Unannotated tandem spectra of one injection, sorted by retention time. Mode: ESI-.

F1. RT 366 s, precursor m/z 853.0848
major: [60.8152, 215.4607, 215.4871, 281.2482, 853.0862]
minor: [60.8123, 63.4532, 82.8647, 84.8376, 454.2816]

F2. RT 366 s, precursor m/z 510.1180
major: [160.8416, 510.1183]
minor: [127.8694, 437.1504, 475.1460]

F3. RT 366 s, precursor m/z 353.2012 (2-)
major: [96.9592, 353.2011]
minor: [60.9265, 79.9565, 122.9748, 133.8281, 146.9374, 150.1863, 266.9864, 292.9836, 301.7034, 305.5222, 312.9905, 332.9959]

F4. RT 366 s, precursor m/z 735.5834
major: [60.9224, 60.9253, 106.9926, 132.8805, 199.9283, 318.3008, 354.4293, 466.9346, 702.0976]

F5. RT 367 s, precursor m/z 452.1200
major: [125.8724, 126.8803, 157.8625, 407.1221]
minor: [60.9278, 372.1535, 452.1143]

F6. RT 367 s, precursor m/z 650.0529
major: [213.0137, 215.1871, 650.0505]
minor: [97.1352, 328.0127, 348.0199, 367.0231, 435.0233, 436.0273]

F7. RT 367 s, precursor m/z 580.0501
major: [580.0503]
minor: [60.0352, 88.0594, 160.8416, 192.2185, 218.1073, 218.1332, 367.0348, 471.0247, 475.3453, 491.0460, 507.8378, 534.8270, 559.0345, 560.0427]

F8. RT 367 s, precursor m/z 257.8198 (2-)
major: [219.8455, 221.8425]
minor: [203.8313, 218.1073, 257.8185]

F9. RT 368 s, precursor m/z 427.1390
major: [162.8930, 427.1394]
minor: [60.9315, 79.9561, 80.9640, 144.8707, 145.8902, 154.8038, 161.8931, 215.9589, 215.9884, 216.0181, 281.2478, 301.7097, 347.0130, 366.9976, 386.9989, 406.9661, 411.6820]

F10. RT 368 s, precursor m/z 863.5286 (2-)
major: [141.2481, 142.4561, 214.0288, 218.1485, 218.1739, 243.0195, 367.0139, 435.0178, 542.3762, 580.0491, 650.0598, 793.7966]

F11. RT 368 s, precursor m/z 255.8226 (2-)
major: [219.8455]

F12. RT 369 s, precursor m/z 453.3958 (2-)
major: [125.8726, 127.8695, 159.8593, 215.7868, 408.1248, 409.1203, 435.3853, 453.3968]
minor: [59.0128, 60.7631, 108.1447, 126.8805, 128.8774, 156.8950, 157.8625, 178.2797, 193.3822, 213.0141, 215.8132, 242.1504, 276.3021, 287.9689, 391.3961, 392.9824, 407.1230, 413.0026, 421.1429, 433.0016]

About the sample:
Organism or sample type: Danio rerio
Instrument: Thermo Q Exactive HF-X Orbitrap
Preparation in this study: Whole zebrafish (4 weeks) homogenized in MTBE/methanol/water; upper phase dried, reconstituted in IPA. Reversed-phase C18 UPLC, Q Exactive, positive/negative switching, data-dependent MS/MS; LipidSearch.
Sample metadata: genotype: wild type; method: reversed phase C18, positive/negative switching, lipidomics; time: 4 weeks; material: muscle; chromatography: Reversed phase; ACQUITY UPLC BEH C18 (100 x 2.1mm,1.7um)
Study: Lipidomics of Tango2 Deficient and Wildtype Zebrafish Muscle Tissue
Accession: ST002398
